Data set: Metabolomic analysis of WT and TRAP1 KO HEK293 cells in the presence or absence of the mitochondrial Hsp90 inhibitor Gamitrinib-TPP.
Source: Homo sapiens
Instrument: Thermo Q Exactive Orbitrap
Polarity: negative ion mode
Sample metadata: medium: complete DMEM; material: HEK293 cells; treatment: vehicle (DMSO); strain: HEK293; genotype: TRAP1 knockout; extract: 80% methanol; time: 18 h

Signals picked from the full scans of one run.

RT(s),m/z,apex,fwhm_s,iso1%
682,84.009,4.0e4,20,-
682,468.129,3.7e4,7,-
682,97.030,3.6e4,40,-
682,449.154,3.5e4,5,-
682,174.993,3.3e4,22,-
682,200.023,3.0e4,5,-
682,323.109,2.9e4,7,-
682,149.061,2.9e4,20,-
682,133.992,2.7e4,7,-
683,635.148,1.4e5,16,26
683,144.111,6.7e4,27,-
683,419.144,6.6e4,10,-
683,173.057,6.0e4,16,-
683,142.026,5.1e4,6,-
683,657.130,4.3e4,13,-
683,547.101,4.0e4,8,-
683,220.887,3.4e4,33,-
683,155.010,3.0e4,12,-
683,144.981,2.6e4,14,-
684,74.025,2.3e5,5,-
684,507.149,8.4e4,11,-
684,818.223,8.3e4,14,52
684,257.176,5.9e4,38,-
684,302.045,5.0e4,12,-
684,114.936,4.7e4,29,-
684,512.127,4.4e4,12,-
684,337.083,4.3e4,12,-
684,298.028,4.2e4,13,-
684,206.075,4.1e4,16,-
684,131.091,3.9e4,28,-
684,160.007,3.3e4,12,-
684,169.050,3.2e4,20,-
684,403.060,3.1e4,8,-
684,166.051,3.1e4,6,-
684,129.970,3.0e4,18,-
686,242.070,1.8e5,14,-
686,146.025,1.5e5,48,-
686,343.995,5.6e4,39,-
686,121.039,5.1e4,33,-
686,167.046,3.1e4,17,-
687,78.959,3.0e5,7,-
687,76.521,2.4e5,13,-
687,341.109,1.1e5,26,-
687,178.973,7.7e4,17,-
687,254.078,5.3e4,11,-
687,229.060,3.3e4,9,-
687,312.823,3.2e4,16,-
687,233.979,3.1e4,13,-
688,324.083,2.4e5,14,15
688,511.125,2.2e5,14,-
688,122.985,2.0e5,17,-
688,608.216,1.6e5,8,-
688,672.215,1.2e5,11,27
688,694.200,1.0e5,9,38
688,143.046,1.0e5,37,-
688,855.293,8.2e4,8,-
688,280.036,7.5e4,13,-
688,401.102,7.1e4,12,-
688,134.036,6.8e4,45,-
688,291.028,4.8e4,33,-
688,877.275,4.6e4,7,-
688,169.087,4.3e4,34,-
689,796.241,2.1e5,13,31
689,306.100,1.7e5,14,-
689,338.067,1.3e5,20,-
689,243.098,1.1e5,17,-
689,306.215,1.0e5,14,-
689,344.033,1.0e5,16,-
689,320.056,9.9e4,13,-
689,329.062,9.9e4,19,-
689,171.020,8.2e4,154,-
689,979.317,7.8e4,11,-
689,169.040,6.9e4,11,-
689,244.059,6.3e4,11,-
689,151.061,4.6e4,34,-
689,118.041,4.1e4,13,-
689,120.032,3.4e4,33,-
690,78.959,2.6e5,7,-
690,225.065,1.0e5,15,-
690,243.077,1.0e5,15,-
690,199.170,9.7e4,397,-
690,242.097,8.3e4,13,-
690,142.026,5.8e4,11,-
690,695.252,5.6e4,8,-
690,242.177,5.3e4,11,-
690,337.094,4.4e4,11,-
690,330.054,4.4e4,16,-
690,218.049,3.0e4,12,-
691,242.090,1.4e5,12,-
691,157.087,1.4e5,491,-
691,383.131,8.2e4,12,-
691,305.069,6.3e4,8,-
691,130.059,4.7e4,58,-
691,82.030,4.0e4,7,-
691,680.168,3.5e4,7,-
693,658.183,1.2e5,11,-
693,140.986,1.0e5,104,-
693,150.002,8.4e4,491,-
693,819.274,6.9e4,9,-
693,534.160,5.6e4,7,-
